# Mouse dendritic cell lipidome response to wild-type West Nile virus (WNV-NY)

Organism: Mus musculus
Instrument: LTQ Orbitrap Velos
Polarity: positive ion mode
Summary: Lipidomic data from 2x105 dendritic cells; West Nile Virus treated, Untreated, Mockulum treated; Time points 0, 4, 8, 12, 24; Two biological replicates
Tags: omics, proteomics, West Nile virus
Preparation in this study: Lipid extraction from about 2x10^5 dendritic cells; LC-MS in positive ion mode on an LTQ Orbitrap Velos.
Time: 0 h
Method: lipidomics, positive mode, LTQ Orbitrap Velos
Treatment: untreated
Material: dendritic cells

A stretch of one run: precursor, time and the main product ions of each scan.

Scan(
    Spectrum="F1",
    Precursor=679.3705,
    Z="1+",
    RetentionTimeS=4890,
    mz_array=[663.622,662.536,661.608,642.280,637.379,623.581,621.485,602.536,601.623,595.653,574.539,559.723,535.575,457.740,451.358,448.326,423.513,398.033,379.066,309.274,242.273,166.077],
    intensity_array=[10,100,72,10,16,9,13,11,10,9,8,8,20,8,8,8,14,10,9,11,8,9]
)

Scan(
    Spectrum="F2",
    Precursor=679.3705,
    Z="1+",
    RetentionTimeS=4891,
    mz_array=[664.275,662.642,661.553,660.653,651.647,650.745,643.790,624.293,621.717,619.663,617.533,616.774,583.788,549.662,517.366,451.158,450.444,412.209,399.339,335.285,318.358,265.105],
    intensity_array=[9,100,55,18,9,9,16,19,16,10,7,9,14,9,17,7,11,8,7,9,10,7]
)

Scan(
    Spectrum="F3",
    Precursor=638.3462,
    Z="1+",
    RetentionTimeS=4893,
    mz_array=[582.252,581.248,526.188,525.185,394.093,393.090,337.027],
    intensity_array=[100,13,28,9,7,9,4]
)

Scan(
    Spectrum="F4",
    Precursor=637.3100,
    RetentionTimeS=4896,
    mz_array=[637.312,581.249,525.186,393.091],
    intensity_array=[31,100,22,7]
)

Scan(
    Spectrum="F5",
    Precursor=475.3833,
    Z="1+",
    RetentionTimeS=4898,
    mz_array=[458.383,457.382,447.478,424.247,419.294,416.033,415.300,399.433,363.399,349.351,345.159,335.313,321.177,317.092,307.243,303.215,295.054,289.168,169.211,155.032,149.062,141.110],
    intensity_array=[16,100,11,14,20,12,29,18,20,11,13,17,24,47,47,38,12,29,38,26,15,22]
)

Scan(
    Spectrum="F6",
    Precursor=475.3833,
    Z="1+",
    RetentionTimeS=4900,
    mz_array=[466.693,458.415,457.399,439.777,419.237,405.295,402.179,401.380,383.356,363.155,335.149,317.216,307.276,303.258,289.282,240.076,239.176,237.188,169.172,165.096,141.118,85.051],
    intensity_array=[23,30,100,31,54,18,19,15,15,15,28,51,21,15,36,23,27,18,20,21,18,27]
)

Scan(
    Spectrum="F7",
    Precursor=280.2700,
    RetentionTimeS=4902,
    mz_array=[280.267,263.240,245.229,184.172,179.182,175.150,170.156,165.166,163.150,161.134,156.140,151.150,149.134,147.119,142.124,137.134,135.118,128.108,123.118,114.093,109.103,95.087],
    intensity_array=[100,56,34,4,4,3,3,5,3,3,3,4,4,3,4,3,4,4,5,5,7,6]
)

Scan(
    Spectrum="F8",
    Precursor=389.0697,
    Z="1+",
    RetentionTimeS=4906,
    mz_array=[372.309,371.124,353.351,347.174,346.121,330.167,329.324,328.295,327.252,315.358,307.184,299.092,277.138,265.177,247.175,224.140,195.091,181.138,135.158,123.149,108.136],
    intensity_array=[28,100,8,5,3,7,3,5,6,5,3,3,8,3,8,3,5,4,4,4,3]
)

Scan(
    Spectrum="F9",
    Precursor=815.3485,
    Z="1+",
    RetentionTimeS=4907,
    mz_array=[195.038,184.075,125.001,116.969,95.087],
    intensity_array=[34,100,4,20,4]
)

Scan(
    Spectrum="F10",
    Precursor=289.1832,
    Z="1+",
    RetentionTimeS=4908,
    mz_array=[270.284,233.294,229.037,224.968,190.984,175.932,174.974,174.916,173.975,172.973,162.975,160.977,160.934,144.942,140.954,125.001,121.031,116.911,98.985],
    intensity_array=[6,3,9,7,6,6,8,100,7,78,8,4,4,11,4,8,6,21,8]
)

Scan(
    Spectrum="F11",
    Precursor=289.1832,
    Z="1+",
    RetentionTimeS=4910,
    mz_array=[272.199,271.262,261.269,248.224,247.134,232.004,229.983,229.111,226.872,226.015,225.098,209.040,207.120,203.177,175.196,149.184,147.084,145.111,135.114,133.092,128.101,106.061],
    intensity_array=[31,74,8,9,6,13,57,100,5,6,15,7,13,7,6,14,8,7,4,6,5,8]
)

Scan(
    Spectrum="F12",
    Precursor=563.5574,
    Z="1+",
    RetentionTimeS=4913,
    mz_array=[546.738,545.483,517.564,509.698,507.534,503.431,491.567,489.544,433.664,403.219,399.377,353.248,327.354,313.378,293.271,283.082,282.248,281.286,265.269,255.212,251.249,237.189],
    intensity_array=[19,39,4,11,5,6,8,4,5,3,4,4,5,8,33,7,100,4,14,3,5,13]
)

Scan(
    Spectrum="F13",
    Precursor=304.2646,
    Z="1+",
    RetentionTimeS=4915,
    mz_array=[304.260,287.162,286.256,269.030,268.324,263.050,262.297,260.111,258.207,249.192,245.131,244.200,241.297,232.243,225.120,223.010,218.188,211.229,206.105,165.186,127.101,122.092],
    intensity_array=[100,65,68,39,47,21,14,16,20,15,11,29,16,8,8,10,12,11,8,13,11,9]
)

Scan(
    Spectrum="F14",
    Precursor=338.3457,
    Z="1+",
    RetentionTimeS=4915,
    mz_array=[338.345,321.319,303.308,177.166,163.150,156.140,153.129,149.134,142.124,135.118,128.108,125.134,125.097,123.118,121.102,114.093,111.118,109.102,100.077,97.102,97.066,95.087],
    intensity_array=[100,28,24,5,5,6,5,8,6,9,9,4,6,4,6,10,14,7,6,14,4,8]
)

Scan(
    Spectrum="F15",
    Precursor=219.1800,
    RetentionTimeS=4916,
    mz_array=[219.177,141.002,105.046,95.050],
    intensity_array=[100,92,14,12]
)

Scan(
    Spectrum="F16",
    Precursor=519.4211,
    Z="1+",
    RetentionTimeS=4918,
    mz_array=[503.443,502.492,501.478,491.440,475.522,460.364,459.470,445.341,444.420,431.316,407.260,379.460,350.676,327.296,311.316,293.335,283.242,281.077,265.294,251.204,227.223,209.232],
    intensity_array=[42,62,100,22,11,9,10,10,13,10,10,9,8,12,15,11,8,11,12,12,9,9]
)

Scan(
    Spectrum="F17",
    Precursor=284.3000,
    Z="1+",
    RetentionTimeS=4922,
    mz_array=[284.301,267.305,266.293,256.256,249.268,248.285,247.280,192.234,178.225,171.204],
    intensity_array=[23,100,66,7,53,38,7,3,3,3]
)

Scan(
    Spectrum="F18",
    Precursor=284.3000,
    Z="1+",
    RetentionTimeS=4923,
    mz_array=[267.223,266.214,256.237,249.203,248.168,247.233,200.232,199.153,170.077,166.140,164.215,158.124,150.182,143.174,137.130],
    intensity_array=[100,78,9,54,46,6,3,4,3,3,4,8,4,3,4]
)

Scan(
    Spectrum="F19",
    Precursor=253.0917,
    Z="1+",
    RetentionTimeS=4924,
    mz_array=[236.131,235.220,234.036,217.139,211.033,209.108,207.148,197.158,195.005,194.206,192.971,183.201,179.190,177.078,169.052,151.073,141.147,137.165,126.889,123.156,117.071,109.087],
    intensity_array=[17,80,6,16,100,5,4,16,17,8,95,4,5,11,8,11,5,3,3,8,4,4]
)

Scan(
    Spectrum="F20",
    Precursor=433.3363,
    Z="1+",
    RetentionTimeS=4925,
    mz_array=[429.178,377.094,321.033,284.791,245.000,210.952,208.955,206.984,149.025,147.118,98.985],
    intensity_array=[4,20,16,4,31,15,14,4,100,10,96]
)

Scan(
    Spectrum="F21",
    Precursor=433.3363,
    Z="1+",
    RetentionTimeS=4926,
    mz_array=[416.352,415.448,387.340,377.194,322.912,322.084,320.974,318.944,307.094,293.289,289.142,287.866,279.178,275.132,274.257,245.132,210.992,149.031,141.159,127.052,99.121,85.115],
    intensity_array=[18,15,6,25,26,5,41,5,29,13,100,4,5,83,5,4,7,24,70,63,17,47]
)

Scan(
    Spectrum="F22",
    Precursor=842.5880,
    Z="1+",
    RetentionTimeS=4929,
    mz_array=[825.676,824.981,824.077,808.128,803.156,788.273,781.189,779.861,749.282,740.197,705.595,667.879,657.725,629.714,605.441,601.550,543.442,540.394,519.819,494.444,453.289,353.160],
    intensity_array=[15,100,68,13,10,14,16,12,11,16,10,19,26,9,9,9,13,9,24,12,11,15]
)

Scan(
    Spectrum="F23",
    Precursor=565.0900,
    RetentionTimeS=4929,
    mz_array=[509.190,453.128,451.812,448.722,377.094,335.181,327.340,310.314,309.330,299.309,290.767,282.282,281.297,279.117,271.207,243.176,223.054,215.145,159.081,109.102,97.103,95.086],
    intensity_array=[100,41,7,8,12,40,53,47,24,54,7,44,27,64,54,7,27,36,11,8,8,16]
)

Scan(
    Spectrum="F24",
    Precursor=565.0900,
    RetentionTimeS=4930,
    mz_array=[547.894,546.799,510.123,509.232,453.164,371.089,335.177,310.370,282.325,281.305,279.127,271.282,215.225],
    intensity_array=[18,5,4,100,11,16,16,3,4,12,6,12,6]
)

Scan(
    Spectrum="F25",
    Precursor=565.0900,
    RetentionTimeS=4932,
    mz_array=[548.609,547.748,546.688,509.203,453.056,371.065,335.166,327.408,310.282,309.341,281.326,279.168,241.192,215.126],
    intensity_array=[5,12,8,100,7,24,18,6,5,17,20,5,6,3]
)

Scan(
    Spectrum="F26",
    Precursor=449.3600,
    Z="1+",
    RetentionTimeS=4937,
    mz_array=[432.278,431.490,430.357,422.464,405.328,393.071,389.159,309.185,308.231,307.225,291.137,290.143,289.041,151.061,149.070,143.103,142.048,141.063,100.035,99.114,85.079],
    intensity_array=[17,22,4,5,6,10,18,20,18,10,83,100,25,3,7,12,67,73,17,17,24]
)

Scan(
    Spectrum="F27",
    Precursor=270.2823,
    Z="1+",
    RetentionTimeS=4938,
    mz_array=[253.118,252.236,225.191,213.186,212.268,210.118,196.007,172.178,171.138,158.178,154.811,154.007,141.065,71.062],
    intensity_array=[17,52,4,4,12,11,3,4,3,100,4,4,3,5]
)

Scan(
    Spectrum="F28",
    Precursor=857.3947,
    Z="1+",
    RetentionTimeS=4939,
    mz_array=[840.821,839.808,827.482,814.761,799.451,797.766,792.704,755.008,753.778,731.515,635.341,629.658,600.702,573.549,484.013,479.396,447.496,398.353,293.240,237.151,195.094,184.178],
    intensity_array=[19,100,13,12,17,25,16,12,11,18,8,14,8,12,23,8,7,9,10,13,21,7]
)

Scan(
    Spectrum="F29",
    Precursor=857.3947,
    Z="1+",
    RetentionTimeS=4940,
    mz_array=[840.950,839.991,838.926,815.765,814.321,799.738,778.854,744.914,730.082,701.624,698.571,639.629,637.067,591.576,581.277,576.494,557.598,550.401,478.183,237.131,219.143,195.016],
    intensity_array=[47,100,49,18,13,15,12,17,19,20,15,18,26,16,14,24,16,23,18,24,17,35]
)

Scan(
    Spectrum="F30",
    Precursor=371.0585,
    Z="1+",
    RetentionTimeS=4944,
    mz_array=[355.104,353.034,329.016,311.032,294.994,269.009,259.175,195.001],
    intensity_array=[20,20,100,8,10,4,7,23]
)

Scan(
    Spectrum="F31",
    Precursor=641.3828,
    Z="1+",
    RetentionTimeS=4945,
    mz_array=[624.440,623.385,605.356,597.537,590.049,585.460,584.429,583.385,567.533,517.359,500.772,416.823,414.270,398.399,379.172,359.704,345.281,283.341,267.291,194.995,165.089,147.118],
    intensity_array=[100,78,20,8,6,19,15,33,9,6,12,9,6,9,9,6,9,10,30,89,9,7]
)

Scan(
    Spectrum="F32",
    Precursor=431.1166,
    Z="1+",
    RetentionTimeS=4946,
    mz_array=[413.081,366.955,361.033,316.929,311.293,292.223,284.939,215.021,213.173,210.952,208.956,195.036,124.033,118.848,98.985],
    intensity_array=[7,4,14,37,6,4,4,3,3,8,21,6,3,3,100]
)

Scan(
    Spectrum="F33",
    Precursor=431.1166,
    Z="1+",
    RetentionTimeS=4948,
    mz_array=[414.144,413.225,402.701,397.389,396.356,395.488,375.794,375.160,371.091,346.251,343.059,341.027,320.963,318.879,311.318,237.034,216.882,211.043,208.946,185.077,125.148,111.146],
    intensity_array=[17,42,3,5,4,9,4,50,8,4,23,9,100,34,8,88,3,7,11,4,4,4]
)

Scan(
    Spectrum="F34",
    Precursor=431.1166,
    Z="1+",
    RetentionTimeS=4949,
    mz_array=[414.265,413.230,396.309,394.672,385.253,375.233,371.133,343.144,328.324,320.957,319.894,318.941,311.296,305.319,297.334,289.147,237.046,211.030,209.049,125.163],
    intensity_array=[9,56,4,4,7,78,7,22,3,100,8,61,10,3,8,5,77,5,8,5]
)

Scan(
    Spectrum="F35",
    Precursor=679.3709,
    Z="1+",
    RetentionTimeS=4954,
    mz_array=[662.561,661.519,628.683,623.086,607.685,603.516,547.513,525.723,524.460,505.184,497.955,489.312,485.053,399.461,383.277,373.257,371.299,367.371,329.268,327.189,271.142,189.176],
    intensity_array=[100,67,10,13,7,6,6,10,6,7,9,9,9,11,7,7,6,10,9,7,13,8]
)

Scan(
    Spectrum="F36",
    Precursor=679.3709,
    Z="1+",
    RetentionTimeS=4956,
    mz_array=[663.141,662.476,661.474,651.637,643.431,637.243,633.704,619.297,609.623,603.484,536.200,519.263,515.579,507.576,429.356,423.336,421.344,289.100,287.288,250.017,221.184,178.095],
    intensity_array=[9,100,80,7,8,6,12,6,7,6,19,7,9,9,9,8,9,6,7,11,7,6]
)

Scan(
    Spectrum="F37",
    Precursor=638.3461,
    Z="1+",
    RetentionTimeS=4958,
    mz_array=[582.252,581.248,526.188,525.185,394.094,393.090,337.026],
    intensity_array=[100,14,26,8,8,8,3]
)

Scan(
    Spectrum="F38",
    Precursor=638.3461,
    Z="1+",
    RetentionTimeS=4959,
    mz_array=[621.227,583.273,582.273,581.306],
    intensity_array=[11,3,100,18]
)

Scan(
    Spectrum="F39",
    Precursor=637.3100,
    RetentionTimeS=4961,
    mz_array=[637.312,581.249,525.185,393.090],
    intensity_array=[32,100,20,7]
)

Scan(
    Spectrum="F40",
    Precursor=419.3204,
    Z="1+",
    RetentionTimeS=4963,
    mz_array=[402.335,401.405,377.175,375.453,373.104,363.174,360.363,359.223,321.348,307.317,293.209,289.116,275.112,261.198,251.215,225.954,167.066,149.114,141.146,127.057,113.132,85.080],
    intensity_array=[21,68,7,5,9,12,10,9,6,8,20,20,100,23,9,8,11,22,6,57,9,30]
)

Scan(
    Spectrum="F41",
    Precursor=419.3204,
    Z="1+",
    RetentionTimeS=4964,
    mz_array=[401.454,387.180,385.368,383.339,377.257,373.278,363.180,360.990,359.300,353.345,307.273,299.125,293.217,289.216,275.077,261.162,195.191,167.057,149.058,141.153,127.046,107.037],
    intensity_array=[26,6,5,6,5,10,16,11,14,7,12,7,32,13,100,17,5,5,35,13,71,8]
)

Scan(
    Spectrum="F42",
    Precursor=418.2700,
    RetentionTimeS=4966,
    mz_array=[418.270,401.167,400.364,388.181,376.324,372.791,369.246,362.005,359.119,358.043,338.265,322.336,291.256,276.146,262.248,251.185,237.062,228.927,191.157,182.219,166.115,154.151],
    intensity_array=[36,28,40,20,8,8,5,100,6,5,7,14,5,5,6,15,16,7,6,13,15,5]
)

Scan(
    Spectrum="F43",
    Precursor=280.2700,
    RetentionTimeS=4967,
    mz_array=[280.267,263.240,245.229,184.171,179.181,175.150,170.156,165.166,163.150,161.134,156.140,151.150,149.134,142.124,137.134,135.118,128.108,123.118,114.093,109.102,97.102,95.087],
    intensity_array=[100,57,35,4,5,3,3,5,3,3,4,4,4,5,4,4,5,5,4,6,3,6]
)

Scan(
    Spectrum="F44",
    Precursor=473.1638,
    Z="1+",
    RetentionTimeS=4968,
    mz_array=[310.738,270.067,251.011,242.903,237.085,234.207,228.939,217.834,215.860,195.038,173.179,134.978,127.978,116.969],
    intensity_array=[6,6,6,5,32,7,6,6,5,100,6,7,5,23]
)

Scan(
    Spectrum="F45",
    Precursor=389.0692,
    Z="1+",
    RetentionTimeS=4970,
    mz_array=[372.251,371.188,358.274,357.385,353.216,341.376,333.259,331.248,329.186,301.704,291.203,283.207,278.119,277.174,258.940,209.113,193.178,173.128,169.027,137.039,135.091,128.106],
    intensity_array=[43,100,3,6,6,3,12,9,4,4,3,6,3,8,4,5,7,5,7,7,3,5]
)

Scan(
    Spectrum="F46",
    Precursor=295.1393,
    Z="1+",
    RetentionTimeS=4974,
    mz_array=[278.241,277.175,267.307,265.116,259.197,253.113,251.170,249.184,237.083,221.185,220.018,207.009,179.178,157.124,123.163],
    intensity_array=[11,100,5,3,4,9,5,8,12,7,3,8,7,3,4]
)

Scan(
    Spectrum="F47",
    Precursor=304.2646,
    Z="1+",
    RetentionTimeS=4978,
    mz_array=[287.127,286.137,276.272,274.273,268.238,262.027,258.099,248.206,231.002,222.864,219.888,216.213,200.136,197.014,164.058,123.028,120.151],
    intensity_array=[44,100,5,7,35,24,3,7,4,5,7,5,11,6,11,12,4]
)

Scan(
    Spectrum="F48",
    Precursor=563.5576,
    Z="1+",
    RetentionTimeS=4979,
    mz_array=[554.692,546.698,545.525,536.286,525.559,507.477,506.826,503.365,491.429,476.139,423.353,321.320,313.306,307.312,299.273,293.223,282.296,269.264,255.323,247.224,237.202,227.231],
    intensity_array=[5,29,28,4,4,11,4,6,4,8,4,4,10,7,4,29,100,8,5,5,17,4]
)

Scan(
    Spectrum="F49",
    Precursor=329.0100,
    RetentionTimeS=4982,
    mz_array=[329.011,311.000,268.952,268.266,195.038,176.991,174.994,116.969,98.985],
    intensity_array=[6,9,15,18,100,6,14,9,51]
)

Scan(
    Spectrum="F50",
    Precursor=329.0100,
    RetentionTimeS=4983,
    mz_array=[312.023,310.976,301.328,287.148,283.003,273.085,270.284,269.186,268.279,255.141,252.920,250.958,215.234,195.055,176.896,174.979],
    intensity_array=[7,100,4,7,3,3,3,4,57,7,90,42,3,13,11,13]
)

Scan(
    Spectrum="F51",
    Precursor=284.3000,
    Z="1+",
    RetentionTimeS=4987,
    mz_array=[267.264,266.251,265.308,256.207,249.225,248.248,247.253,158.191,150.106],
    intensity_array=[100,68,4,9,51,34,8,7,4]
)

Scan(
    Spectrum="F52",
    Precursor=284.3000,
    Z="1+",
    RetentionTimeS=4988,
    mz_array=[267.256,266.239,256.308,249.249,248.231,247.257,213.228,164.147,158.175],
    intensity_array=[100,66,8,48,33,7,4,3,9]
)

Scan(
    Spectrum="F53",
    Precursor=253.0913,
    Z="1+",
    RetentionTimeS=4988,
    mz_array=[248.914,235.151,235.110,211.032,202.100,197.120,196.169,193.123,193.005,168.986,150.975,150.957,143.933,132.964,131.000,126.939,121.915,120.956,116.969,115.892,108.928,98.985],
    intensity_array=[6,8,65,30,5,11,6,8,29,100,12,24,7,68,5,23,7,6,81,6,95,13]
)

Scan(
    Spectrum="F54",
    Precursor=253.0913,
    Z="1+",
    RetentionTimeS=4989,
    mz_array=[236.115,235.100,221.116,217.115,211.033,207.195,197.060,196.226,195.031,193.012,191.094,183.179,179.076,177.008,174.971,169.012,153.096,150.962,143.048,139.110,123.135,99.073],
    intensity_array=[17,75,15,9,72,9,9,5,28,100,5,4,5,12,7,11,4,21,5,4,5,4]
)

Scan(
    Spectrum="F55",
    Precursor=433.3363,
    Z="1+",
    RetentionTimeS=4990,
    mz_array=[377.095,321.034,245.000,210.952,185.126,175.000,163.018,149.025,147.118,134.043,103.877,98.985],
    intensity_array=[19,14,23,6,4,4,4,100,11,4,3,46]
)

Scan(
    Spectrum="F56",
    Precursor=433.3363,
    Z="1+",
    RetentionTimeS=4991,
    mz_array=[416.244,415.330,405.442,377.157,322.984,320.996,318.744,307.227,293.097,289.056,275.058,273.984,245.094,215.160,149.034,141.078,127.125,99.093,85.096],
    intensity_array=[27,10,3,27,18,39,4,26,29,100,87,10,3,3,26,75,56,13,44]
)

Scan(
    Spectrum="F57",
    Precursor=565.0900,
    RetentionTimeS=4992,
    mz_array=[509.189,453.127,404.878,397.068,390.119,377.095,335.181,327.340,310.313,309.332,299.308,282.282,281.299,279.117,272.084,271.208,223.054,215.145,173.836,159.083,119.890,95.087],
    intensity_array=[100,48,9,8,9,12,50,48,53,12,40,43,18,54,8,61,24,25,7,12,8,9]
)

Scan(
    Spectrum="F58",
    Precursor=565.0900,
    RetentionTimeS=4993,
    mz_array=[548.458,547.634,546.831,509.225,508.238,453.092,371.120,335.182,309.287,299.227,282.259,281.231,279.111,271.152,215.133],
    intensity_array=[4,12,4,100,4,10,29,17,19,7,6,11,6,8,4]
)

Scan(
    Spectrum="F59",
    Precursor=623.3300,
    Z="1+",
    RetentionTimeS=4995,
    mz_array=[623.323,435.164,434.161,433.158,429.067,379.101,378.099,377.097,321.032,314.927,272.211,246.004,245.000,239.049,224.058,223.055,189.165,159.022,148.122,147.118,147.022,117.011],
    intensity_array=[100,47,91,43,9,6,13,11,10,23,7,6,30,8,7,9,6,8,19,35,6,33]
)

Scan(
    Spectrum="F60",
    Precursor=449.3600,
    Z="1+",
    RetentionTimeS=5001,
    mz_array=[431.360,430.332,406.387,393.070,389.166,365.165,309.241,308.252,307.225,291.128,290.116,289.089,167.994,151.054,149.956,149.041,143.174,142.051,141.056,100.100,99.131,85.043],
    intensity_array=[42,5,4,10,7,4,29,32,6,77,100,44,4,5,5,6,19,53,86,22,23,35]
)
